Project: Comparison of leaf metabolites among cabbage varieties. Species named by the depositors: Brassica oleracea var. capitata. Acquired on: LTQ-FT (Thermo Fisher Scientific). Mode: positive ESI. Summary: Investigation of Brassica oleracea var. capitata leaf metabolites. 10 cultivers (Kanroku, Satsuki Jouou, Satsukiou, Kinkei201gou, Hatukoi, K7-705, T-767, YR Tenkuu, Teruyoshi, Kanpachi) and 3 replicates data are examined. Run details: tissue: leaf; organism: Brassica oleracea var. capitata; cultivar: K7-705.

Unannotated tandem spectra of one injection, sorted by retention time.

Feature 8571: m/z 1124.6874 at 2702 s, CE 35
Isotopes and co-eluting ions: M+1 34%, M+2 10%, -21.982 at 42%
863.5634;0.02
994.5485;0.05
995.5669;0.08
1037.6102;0.02
1038.6855;0.04
1065.6511;0.52
1066.6199;1.00
1096.5885;0.04
1105.6350;0.12
1106.6226;0.25

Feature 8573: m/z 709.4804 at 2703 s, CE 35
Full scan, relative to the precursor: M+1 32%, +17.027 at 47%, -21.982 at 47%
596.8679;0.10
597.4940;1.00
611.4616;0.04
691.4406;0.02

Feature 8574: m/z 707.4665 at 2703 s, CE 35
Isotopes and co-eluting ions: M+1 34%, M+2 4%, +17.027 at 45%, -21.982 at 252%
521.4943;0.02
539.4677;0.02
595.5042;1.00
609.5065;0.06
613.5471;0.05

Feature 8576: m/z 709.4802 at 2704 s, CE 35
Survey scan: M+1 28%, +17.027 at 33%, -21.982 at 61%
596.9083;0.20
597.5974;1.00
611.4179;0.04
691.2141;0.03

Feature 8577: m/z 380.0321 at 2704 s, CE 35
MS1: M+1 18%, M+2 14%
311.9409;1.00

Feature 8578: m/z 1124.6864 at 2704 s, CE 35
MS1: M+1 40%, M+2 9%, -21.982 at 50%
994.5256;0.07
995.5625;0.06
1037.6421;0.03
1038.6151;0.03
1065.6594;0.73
1066.6187;1.00
1095.7063;0.03
1096.7202;0.03
1105.8062;0.19
1106.6625;0.20

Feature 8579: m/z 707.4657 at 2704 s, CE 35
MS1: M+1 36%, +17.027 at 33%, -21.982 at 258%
433.2613;0.06
451.2660;0.06
521.1744;0.05
529.6494;0.04
577.7579;0.14
595.4600;1.00
609.3453;0.26
613.4273;0.12
664.9179;0.06
689.3849;0.11

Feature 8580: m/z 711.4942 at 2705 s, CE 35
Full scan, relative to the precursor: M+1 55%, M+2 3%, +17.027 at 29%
235.1739;0.05
305.3435;0.05
342.2985;0.06
429.4550;0.05
597.7864;0.11
599.4410;1.00
613.5772;0.28
635.4193;0.05
637.9957;0.13
647.3251;0.04

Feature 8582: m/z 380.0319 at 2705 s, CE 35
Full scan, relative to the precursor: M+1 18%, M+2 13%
311.9225;1.00

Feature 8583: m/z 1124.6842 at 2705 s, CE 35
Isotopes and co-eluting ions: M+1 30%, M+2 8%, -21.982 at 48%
994.5178;0.06
995.6174;0.07
1037.6069;0.03
1038.5833;0.04
1065.6150;0.87
1066.6146;1.00
1095.6025;0.03
1096.6378;0.04
1105.5956;0.19
1106.6226;0.26

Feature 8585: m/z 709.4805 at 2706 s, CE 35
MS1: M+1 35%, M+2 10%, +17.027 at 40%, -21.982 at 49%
597.4162;1.00
611.3734;0.03
691.2651;0.04

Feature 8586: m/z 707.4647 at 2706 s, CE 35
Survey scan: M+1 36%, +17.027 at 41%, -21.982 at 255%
301.1018;0.07
423.4601;0.06
428.0139;0.07
469.3428;0.06
553.7499;0.06
595.5735;1.00
609.2415;0.19
613.5629;0.07
627.5275;0.12
689.6165;0.09

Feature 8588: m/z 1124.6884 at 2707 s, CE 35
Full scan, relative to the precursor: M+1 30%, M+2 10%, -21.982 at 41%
864.5243;0.02
994.5293;0.04
995.6052;0.07
1038.6775;0.03
1065.5530;0.48
1066.6001;1.00
1067.5691;0.03
1096.6763;0.03
1105.6423;0.10
1106.6604;0.26

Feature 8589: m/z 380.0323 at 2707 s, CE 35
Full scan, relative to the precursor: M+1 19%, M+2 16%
311.9224;1.00

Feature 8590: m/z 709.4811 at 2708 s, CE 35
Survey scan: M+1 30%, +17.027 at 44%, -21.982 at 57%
596.5633;0.07
597.6020;1.00
691.5248;0.03

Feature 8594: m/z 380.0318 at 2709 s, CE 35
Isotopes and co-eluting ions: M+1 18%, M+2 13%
311.9185;1.00

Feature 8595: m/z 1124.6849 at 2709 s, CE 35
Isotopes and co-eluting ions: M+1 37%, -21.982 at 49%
994.6342;0.06
995.6320;0.06
1037.6504;0.03
1038.6562;0.04
1065.6987;0.85
1066.6366;1.00
1095.5677;0.03
1096.6736;0.03
1105.6467;0.17
1106.6272;0.26

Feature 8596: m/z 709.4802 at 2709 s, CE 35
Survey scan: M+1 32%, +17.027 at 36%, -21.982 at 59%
452.7560;0.02
596.7994;0.06
597.4163;1.00
611.2917;0.08
691.2898;0.05

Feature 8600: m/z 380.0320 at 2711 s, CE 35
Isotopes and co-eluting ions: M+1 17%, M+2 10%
311.9063;1.00

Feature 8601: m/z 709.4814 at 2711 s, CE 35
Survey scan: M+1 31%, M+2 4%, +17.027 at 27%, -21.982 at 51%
353.2606;0.15
373.0359;0.06
460.5575;0.07
575.3340;0.06
579.2902;0.06
596.2103;0.24
597.5516;1.00
611.1848;0.20
681.2634;0.13
691.4902;0.06

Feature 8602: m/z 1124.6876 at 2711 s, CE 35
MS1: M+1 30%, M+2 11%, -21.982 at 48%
994.5656;0.05
995.5448;0.07
1037.6372;0.02
1038.6855;0.04
1065.6360;0.60
1066.5911;1.00
1095.6050;0.02
1096.6025;0.04
1105.6377;0.15
1106.6057;0.25

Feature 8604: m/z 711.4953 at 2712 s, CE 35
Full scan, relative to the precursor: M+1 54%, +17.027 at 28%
319.3176;0.03
423.1729;0.04
577.2743;0.05
581.4432;0.10
599.4669;1.00
613.0920;0.03
613.7160;0.10
692.7067;0.05
693.4406;0.10
694.2811;0.04

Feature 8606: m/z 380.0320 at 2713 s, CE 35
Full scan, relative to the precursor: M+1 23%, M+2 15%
311.9476;1.00

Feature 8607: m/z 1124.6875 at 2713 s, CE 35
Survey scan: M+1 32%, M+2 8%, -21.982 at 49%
994.5862;0.04
995.6238;0.06
1037.7029;0.02
1038.7134;0.04
1065.6456;0.49
1066.6262;1.00
1095.5934;0.03
1096.6787;0.03
1105.6631;0.11
1106.6177;0.25

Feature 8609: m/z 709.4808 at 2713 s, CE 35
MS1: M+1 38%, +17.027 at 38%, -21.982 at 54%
292.3476;0.04
435.4485;0.04
453.2903;0.04
470.9818;0.04
513.1276;0.04
561.4233;0.04
593.3576;0.06
597.4838;1.00
611.2866;0.10
691.4547;0.08

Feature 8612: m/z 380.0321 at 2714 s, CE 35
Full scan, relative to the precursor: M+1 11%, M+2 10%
311.0953;0.03
312.0128;1.00

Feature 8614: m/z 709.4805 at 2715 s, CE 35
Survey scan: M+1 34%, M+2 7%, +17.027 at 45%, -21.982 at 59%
561.3129;0.02
575.6478;0.02
597.4077;1.00
691.5938;0.04

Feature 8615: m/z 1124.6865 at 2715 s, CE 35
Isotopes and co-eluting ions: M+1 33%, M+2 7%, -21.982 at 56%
994.6062;0.03
995.5720;0.06
1038.7244;0.03
1065.6281;0.38
1066.6104;1.00
1067.5886;0.03
1096.7052;0.03
1105.7571;0.10
1106.6522;0.24

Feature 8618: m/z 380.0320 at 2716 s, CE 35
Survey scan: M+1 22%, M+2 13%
311.0851;0.03
311.9912;1.00

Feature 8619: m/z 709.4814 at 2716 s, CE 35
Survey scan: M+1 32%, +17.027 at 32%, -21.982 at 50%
597.4399;1.00
611.5787;0.04
691.4189;0.03

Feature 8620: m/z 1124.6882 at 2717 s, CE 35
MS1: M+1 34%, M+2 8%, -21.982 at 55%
994.6238;0.04
995.6143;0.08
1038.6599;0.04
1065.6471;0.51
1066.6438;1.00
1096.6713;0.03
1105.7344;0.12
1106.6506;0.24

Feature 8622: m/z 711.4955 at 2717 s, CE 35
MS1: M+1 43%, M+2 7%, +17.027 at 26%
429.1646;0.04
526.1544;0.04
543.3325;0.14
555.1676;0.04
585.8902;0.10
599.3557;1.00
599.9693;0.08
613.4783;0.14
655.6841;0.04
693.2951;0.05

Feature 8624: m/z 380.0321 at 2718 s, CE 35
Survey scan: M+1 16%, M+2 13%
311.9171;1.00

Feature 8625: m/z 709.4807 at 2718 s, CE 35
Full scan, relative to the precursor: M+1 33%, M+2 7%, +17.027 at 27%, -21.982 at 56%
453.1921;0.04
471.2964;0.04
483.4814;0.03
575.4282;0.03
592.5667;0.03
596.3456;0.08
597.5022;1.00
611.4565;0.07
615.6596;0.04
691.2744;0.08

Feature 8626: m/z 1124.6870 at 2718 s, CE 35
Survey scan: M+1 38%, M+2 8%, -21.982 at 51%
994.5762;0.06
995.6443;0.07
1037.6228;0.04
1038.6001;0.04
1065.6101;0.94
1066.5995;1.00
1095.7145;0.03
1096.7183;0.03
1105.6044;0.22
1106.6141;0.23

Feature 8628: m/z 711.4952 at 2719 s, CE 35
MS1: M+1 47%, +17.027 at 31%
292.3489;0.07
344.9719;0.06
390.9532;0.06
419.4483;0.15
433.5070;0.09
599.4568;1.00
613.4365;0.13
617.6679;0.08
640.6483;0.08
692.8329;0.08

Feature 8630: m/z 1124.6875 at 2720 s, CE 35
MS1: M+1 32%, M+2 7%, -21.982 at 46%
994.6035;0.06
995.6090;0.07
1037.6418;0.03
1038.6863;0.03
1065.6521;0.88
1066.6466;1.00
1095.6172;0.03
1096.6249;0.04
1105.6923;0.21
1106.6443;0.26

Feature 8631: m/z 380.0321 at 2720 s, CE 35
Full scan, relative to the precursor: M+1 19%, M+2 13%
311.9019;1.00

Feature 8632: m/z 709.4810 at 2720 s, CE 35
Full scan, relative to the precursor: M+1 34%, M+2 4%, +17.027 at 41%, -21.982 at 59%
597.5097;1.00
611.3426;0.03
691.2395;0.02

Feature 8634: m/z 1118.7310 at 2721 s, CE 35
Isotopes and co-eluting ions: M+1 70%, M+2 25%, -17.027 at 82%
586.4128;0.56
675.3297;0.42
910.5726;0.48
962.1487;0.49
971.4951;0.60
973.5504;0.57
989.3043;0.54
1008.5619;1.00
1033.6626;0.62
1091.8333;0.55

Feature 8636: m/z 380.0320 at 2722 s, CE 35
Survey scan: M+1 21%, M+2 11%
311.9251;1.00

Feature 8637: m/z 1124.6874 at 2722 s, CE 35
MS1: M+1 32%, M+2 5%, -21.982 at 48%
864.3905;0.03
994.5293;0.06
995.6724;0.06
1037.6228;0.03
1038.5981;0.03
1065.6495;0.81
1066.6016;1.00
1096.7063;0.03
1105.6356;0.17
1106.5962;0.28

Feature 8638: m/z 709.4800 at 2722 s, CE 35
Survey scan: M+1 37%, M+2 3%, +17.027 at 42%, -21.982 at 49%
579.4211;0.02
596.2857;0.04
596.9560;0.03
597.5706;1.00
611.4252;0.04
691.1393;0.03

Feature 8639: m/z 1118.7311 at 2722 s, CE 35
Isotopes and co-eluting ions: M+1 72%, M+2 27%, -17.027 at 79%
445.3736;0.99
694.2117;0.50
763.6722;0.89
786.1438;0.39
910.5829;0.63
1008.7919;1.00
1047.9543;0.62
1059.7146;0.59
1089.8505;0.38
1091.8372;0.82

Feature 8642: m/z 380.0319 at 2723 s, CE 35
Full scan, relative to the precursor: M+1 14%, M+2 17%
311.9365;1.00

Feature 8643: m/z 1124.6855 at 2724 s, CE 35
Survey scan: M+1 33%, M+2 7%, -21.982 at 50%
994.5668;0.03
995.5549;0.07
1038.6555;0.04
1065.7231;0.52
1066.6406;1.00
1067.5564;0.02
1095.5217;0.02
1096.7300;0.05
1105.6777;0.08
1106.6343;0.27

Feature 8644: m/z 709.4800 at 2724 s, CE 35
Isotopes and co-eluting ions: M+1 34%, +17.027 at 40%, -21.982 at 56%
575.3132;0.04
595.4963;0.02
596.6664;0.13
597.5045;1.00
611.5424;0.04
615.2779;0.03
691.2542;0.06

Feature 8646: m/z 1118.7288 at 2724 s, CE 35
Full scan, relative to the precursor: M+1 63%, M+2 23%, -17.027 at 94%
527.2983;0.23
588.6715;0.12
644.5135;0.23
746.5703;0.25
930.5470;0.15
962.1082;0.25
1061.5006;0.11
1074.6326;0.17
1089.8938;0.20
1091.8530;1.00

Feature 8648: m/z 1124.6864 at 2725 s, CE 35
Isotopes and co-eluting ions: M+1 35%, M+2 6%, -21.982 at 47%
994.5983;0.02
995.6388;0.08
1038.6877;0.04
1065.6156;0.35
1066.6241;1.00
1096.7161;0.03
1105.7772;0.07
1106.6774;0.24

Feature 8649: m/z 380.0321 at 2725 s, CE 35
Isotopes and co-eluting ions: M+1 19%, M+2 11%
311.9694;1.00

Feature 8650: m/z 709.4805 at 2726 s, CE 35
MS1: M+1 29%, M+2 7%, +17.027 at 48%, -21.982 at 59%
449.2036;0.02
596.9016;0.16
597.6097;1.00
599.4385;0.03
611.2928;0.06
620.4909;0.03

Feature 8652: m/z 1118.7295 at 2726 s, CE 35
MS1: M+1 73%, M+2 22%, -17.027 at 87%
505.3384;0.20
578.0939;0.24
668.2148;0.37
779.6108;0.20
780.5635;0.16
869.4299;0.16
910.3157;0.15
962.6243;0.19
1091.5535;1.00
1092.1914;0.22

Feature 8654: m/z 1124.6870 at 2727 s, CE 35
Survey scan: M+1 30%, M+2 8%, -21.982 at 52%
994.5858;0.06
995.5969;0.06
1037.5375;0.02
1038.6342;0.03
1065.6288;0.75
1066.5918;1.00
1095.6759;0.03
1096.7021;0.04
1105.7893;0.18
1106.7026;0.21

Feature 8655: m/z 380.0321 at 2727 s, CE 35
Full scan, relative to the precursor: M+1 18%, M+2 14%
311.8921;1.00

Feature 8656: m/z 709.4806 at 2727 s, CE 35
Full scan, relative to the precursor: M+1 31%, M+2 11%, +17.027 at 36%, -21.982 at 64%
597.4805;1.00
611.2763;0.04
691.2657;0.04

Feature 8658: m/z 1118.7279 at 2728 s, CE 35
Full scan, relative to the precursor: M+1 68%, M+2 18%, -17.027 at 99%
584.6357;0.28
763.7304;0.29
828.3903;0.46
910.8724;0.28
928.4590;0.37
1075.8088;0.37
1086.4587;0.87
1090.7197;0.60
1091.3477;0.83
1092.0546;1.00

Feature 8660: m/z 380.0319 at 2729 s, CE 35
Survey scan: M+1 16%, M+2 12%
311.9718;1.00

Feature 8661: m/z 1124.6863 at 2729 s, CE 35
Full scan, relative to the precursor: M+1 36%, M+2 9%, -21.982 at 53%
994.5492;0.05
995.6262;0.07
1037.5891;0.03
1038.5999;0.04
1065.6226;0.74
1066.6002;1.00
1095.6067;0.03
1096.6782;0.03
1105.6365;0.17
1106.6045;0.26

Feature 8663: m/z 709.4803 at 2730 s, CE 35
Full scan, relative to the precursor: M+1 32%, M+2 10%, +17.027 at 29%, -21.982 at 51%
323.2901;0.10
465.5471;0.08
471.2260;0.11
523.5067;0.11
580.1718;0.08
595.5571;0.10
596.8133;0.28
597.5616;1.00
611.4478;0.26
691.5260;0.08

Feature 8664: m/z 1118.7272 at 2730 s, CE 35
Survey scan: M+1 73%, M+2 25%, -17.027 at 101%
588.4822;0.23
736.3738;0.30
866.8086;0.29
877.8110;0.23
890.6846;0.36
930.5811;0.30
948.4989;0.22
1031.9879;0.24
1075.5890;0.26
1091.4934;1.00

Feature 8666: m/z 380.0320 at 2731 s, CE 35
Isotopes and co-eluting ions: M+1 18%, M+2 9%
311.9067;1.00

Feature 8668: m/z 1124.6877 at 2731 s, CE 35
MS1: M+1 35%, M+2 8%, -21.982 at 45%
994.5404;0.04
995.5957;0.06
1038.6427;0.03
1065.6459;0.47
1066.6172;1.00
1096.6405;0.04
1105.8584;0.13
1106.6692;0.21

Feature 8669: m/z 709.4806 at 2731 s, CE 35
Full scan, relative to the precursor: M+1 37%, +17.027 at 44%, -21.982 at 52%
431.2369;0.05
447.5411;0.06
471.3488;0.05
561.4383;0.04
579.3397;0.04
596.6989;0.13
597.4818;1.00
611.4058;0.21
691.4860;0.08
692.9333;0.07

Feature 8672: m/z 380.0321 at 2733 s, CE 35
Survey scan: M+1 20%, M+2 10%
311.9401;1.00

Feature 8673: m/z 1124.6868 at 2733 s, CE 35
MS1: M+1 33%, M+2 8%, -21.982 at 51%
863.4879;0.02
994.5939;0.05
995.6169;0.07
1037.6151;0.02
1038.6372;0.04
1065.6713;0.54
1066.6140;1.00
1096.6414;0.04
1105.7942;0.15
1106.7845;0.23

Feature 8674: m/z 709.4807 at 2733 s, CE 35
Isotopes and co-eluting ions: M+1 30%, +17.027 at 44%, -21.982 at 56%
579.2796;0.02
597.4442;1.00
611.4996;0.04
691.5718;0.05

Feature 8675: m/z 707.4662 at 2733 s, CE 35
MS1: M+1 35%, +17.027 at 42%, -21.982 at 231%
465.5625;0.04
537.5128;0.04
539.4627;0.04
595.4536;1.00
608.4073;0.06
609.4576;0.16
613.7328;0.10
675.4595;0.05
679.1581;0.04
690.4498;0.06

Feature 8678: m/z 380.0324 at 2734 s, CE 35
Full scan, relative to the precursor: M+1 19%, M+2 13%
311.8919;1.00

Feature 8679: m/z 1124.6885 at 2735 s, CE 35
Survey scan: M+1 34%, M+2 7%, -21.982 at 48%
864.4436;0.02
994.4998;0.03
995.5588;0.07
1038.6841;0.04
1065.6721;0.39
1066.6351;1.00
1067.5735;0.03
1096.6301;0.05
1105.6273;0.08
1106.6411;0.28

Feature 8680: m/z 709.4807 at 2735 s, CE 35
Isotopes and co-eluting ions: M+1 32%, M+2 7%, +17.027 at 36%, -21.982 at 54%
332.3571;0.05
353.2152;0.05
575.6497;0.05
579.5292;0.09
596.3416;0.23
597.3984;1.00
611.5233;0.12
631.1752;0.05
677.7567;0.04
691.3444;0.05

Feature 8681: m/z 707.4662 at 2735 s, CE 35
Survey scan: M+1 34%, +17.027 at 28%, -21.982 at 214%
487.5645;0.03
521.6501;0.06
539.3872;0.03
545.7345;0.03
559.6606;0.03
573.4405;0.08
594.9575;0.10
595.5779;1.00
609.4426;0.16
613.5473;0.07

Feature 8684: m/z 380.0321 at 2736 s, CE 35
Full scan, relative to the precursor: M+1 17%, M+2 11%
311.9644;1.00

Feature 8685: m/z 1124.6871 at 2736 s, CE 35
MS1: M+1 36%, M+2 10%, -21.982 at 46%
994.5233;0.07
995.6012;0.07
1037.6213;0.03
1038.6418;0.04
1065.6648;0.99
1066.6178;1.00
1095.6355;0.04
1096.6411;0.04
1105.6145;0.22
1106.5933;0.26

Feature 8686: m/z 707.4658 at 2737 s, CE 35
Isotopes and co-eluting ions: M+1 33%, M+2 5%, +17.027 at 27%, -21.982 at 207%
361.3036;0.06
447.2030;0.07
469.2958;0.05
493.4689;0.11
509.5124;0.04
553.5656;0.06
594.9525;0.10
595.5548;1.00
609.6135;0.19
613.5108;0.08

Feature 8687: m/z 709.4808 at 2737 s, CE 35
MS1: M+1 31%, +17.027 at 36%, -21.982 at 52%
597.4481;1.00
611.3531;0.03
691.3401;0.04

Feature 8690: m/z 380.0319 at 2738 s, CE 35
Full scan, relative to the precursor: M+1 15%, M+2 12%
311.8787;1.00

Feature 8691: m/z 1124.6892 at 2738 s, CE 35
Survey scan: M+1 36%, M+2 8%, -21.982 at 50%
994.5515;0.03
995.5750;0.07
1038.6360;0.04
1065.5886;0.28
1066.6047;1.00
1067.4961;0.03
1096.6294;0.03
1105.7997;0.07
1106.6179;0.22

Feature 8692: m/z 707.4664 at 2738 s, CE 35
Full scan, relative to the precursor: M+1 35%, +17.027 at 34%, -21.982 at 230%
409.3457;0.05
445.4221;0.03
447.0911;0.05
539.5878;0.05
577.8456;0.04
591.3858;0.05
595.4335;1.00
609.4911;0.13
613.6436;0.03
627.5953;0.06

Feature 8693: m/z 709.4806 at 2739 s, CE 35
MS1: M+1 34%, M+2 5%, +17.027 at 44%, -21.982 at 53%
579.6069;0.02
597.5129;1.00
611.4274;0.03
691.3501;0.03

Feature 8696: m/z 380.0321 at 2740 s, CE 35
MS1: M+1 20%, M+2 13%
311.9055;1.00

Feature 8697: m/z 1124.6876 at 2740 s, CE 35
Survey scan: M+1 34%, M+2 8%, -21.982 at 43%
994.6146;0.06
995.6343;0.08
1037.7771;0.03
1038.7290;0.04
1065.7222;0.77
1066.6251;1.00
1095.7065;0.03
1096.7100;0.04
1105.6643;0.18
1106.6017;0.26

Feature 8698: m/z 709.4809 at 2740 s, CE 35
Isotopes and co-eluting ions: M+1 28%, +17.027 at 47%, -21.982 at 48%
309.0757;0.02
541.3100;0.03
575.3383;0.05
579.3589;0.03
596.4991;0.07
597.4174;1.00
611.4396;0.02
691.0034;0.03

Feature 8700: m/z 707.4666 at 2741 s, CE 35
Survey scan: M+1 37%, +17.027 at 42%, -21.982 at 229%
283.2592;0.03
285.3383;0.05
447.3188;0.07
451.5381;0.05
469.2641;0.04
506.5638;0.03
523.1225;0.05
595.4096;1.00
609.3658;0.08
611.2552;0.05

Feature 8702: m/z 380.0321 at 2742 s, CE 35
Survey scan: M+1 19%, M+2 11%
311.9008;1.00

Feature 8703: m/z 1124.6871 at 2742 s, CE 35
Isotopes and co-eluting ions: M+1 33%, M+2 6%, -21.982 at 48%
994.6201;0.06
995.5789;0.07
1037.6433;0.03
1038.6343;0.04
1065.6824;0.83
1066.6212;1.00
1095.5620;0.03
1096.6552;0.04
1105.6500;0.17
1106.6249;0.25

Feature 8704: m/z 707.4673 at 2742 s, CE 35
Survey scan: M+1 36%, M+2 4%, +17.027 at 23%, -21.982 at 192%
317.2234;0.04
469.3134;0.09
521.5197;0.03
539.6618;0.06
577.5127;0.06
595.5167;1.00
609.3354;0.24
613.6532;0.06
647.5836;0.04
689.5353;0.06

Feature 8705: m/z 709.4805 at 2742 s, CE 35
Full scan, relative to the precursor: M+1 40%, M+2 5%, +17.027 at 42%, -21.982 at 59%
372.4208;0.06
467.2833;0.07
541.5451;0.05
575.5740;0.06
595.3245;0.05
597.3792;1.00
611.3818;0.17
615.5103;0.04
618.6827;0.04
691.5258;0.23

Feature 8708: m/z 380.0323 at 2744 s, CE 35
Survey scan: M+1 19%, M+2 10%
311.9473;1.00

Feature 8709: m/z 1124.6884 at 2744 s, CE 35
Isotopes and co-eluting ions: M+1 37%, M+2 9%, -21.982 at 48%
864.5493;0.03
994.5232;0.06
995.6034;0.07
1038.6096;0.04
1065.6666;0.67
1066.6390;1.00
1067.6024;0.03
1096.8099;0.03
1105.6902;0.16
1106.6566;0.28

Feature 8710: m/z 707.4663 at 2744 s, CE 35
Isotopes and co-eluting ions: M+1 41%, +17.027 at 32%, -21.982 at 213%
595.4223;1.00
609.4518;0.02
613.4600;0.05
688.9179;0.02

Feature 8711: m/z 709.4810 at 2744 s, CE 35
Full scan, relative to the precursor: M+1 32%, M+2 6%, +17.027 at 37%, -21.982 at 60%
467.3264;0.03
595.4445;0.02
596.7288;0.08
597.5494;1.00
611.0092;0.03
691.2214;0.04

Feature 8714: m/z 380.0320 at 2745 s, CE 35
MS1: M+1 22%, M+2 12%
311.9252;1.00

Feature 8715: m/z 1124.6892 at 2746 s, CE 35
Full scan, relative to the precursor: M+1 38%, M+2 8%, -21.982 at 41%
994.6654;0.03
995.5774;0.06
1038.6083;0.03
1065.5914;0.24
1066.6165;1.00
1096.6492;0.04
1105.7981;0.07
1106.6388;0.23

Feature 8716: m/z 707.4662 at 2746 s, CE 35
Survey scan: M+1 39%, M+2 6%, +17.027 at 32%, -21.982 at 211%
381.2250;0.04
451.3294;0.04
469.1127;0.03
481.7417;0.05
521.4102;0.09
595.4995;1.00
609.4659;0.15
613.7576;0.06
689.5841;0.07
690.3446;0.03

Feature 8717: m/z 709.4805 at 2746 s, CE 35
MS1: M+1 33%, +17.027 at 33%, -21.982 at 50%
597.5007;1.00
611.4090;0.04
691.4234;0.04

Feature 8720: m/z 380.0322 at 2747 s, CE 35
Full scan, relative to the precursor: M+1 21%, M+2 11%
311.9070;1.00

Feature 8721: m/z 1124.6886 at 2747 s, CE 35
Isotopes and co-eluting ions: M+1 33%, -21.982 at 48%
864.6558;0.02
994.6846;0.03
995.6487;0.07
1038.6219;0.03
1065.6990;0.44
1066.6647;1.00
1067.6577;0.03
1096.6469;0.04
1105.6534;0.09
1106.6505;0.25

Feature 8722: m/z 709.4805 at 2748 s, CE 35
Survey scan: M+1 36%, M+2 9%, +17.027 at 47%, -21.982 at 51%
596.2414;0.03
597.4412;1.00
611.4619;0.03
691.2292;0.05

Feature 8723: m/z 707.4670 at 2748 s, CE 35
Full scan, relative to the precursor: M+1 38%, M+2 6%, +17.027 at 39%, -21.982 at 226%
451.2172;0.05
457.2674;0.02
499.3993;0.02
595.4207;1.00
609.4427;0.06
613.6664;0.03
689.5579;0.05

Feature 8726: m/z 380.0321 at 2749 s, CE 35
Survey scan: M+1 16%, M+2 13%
311.9022;1.00
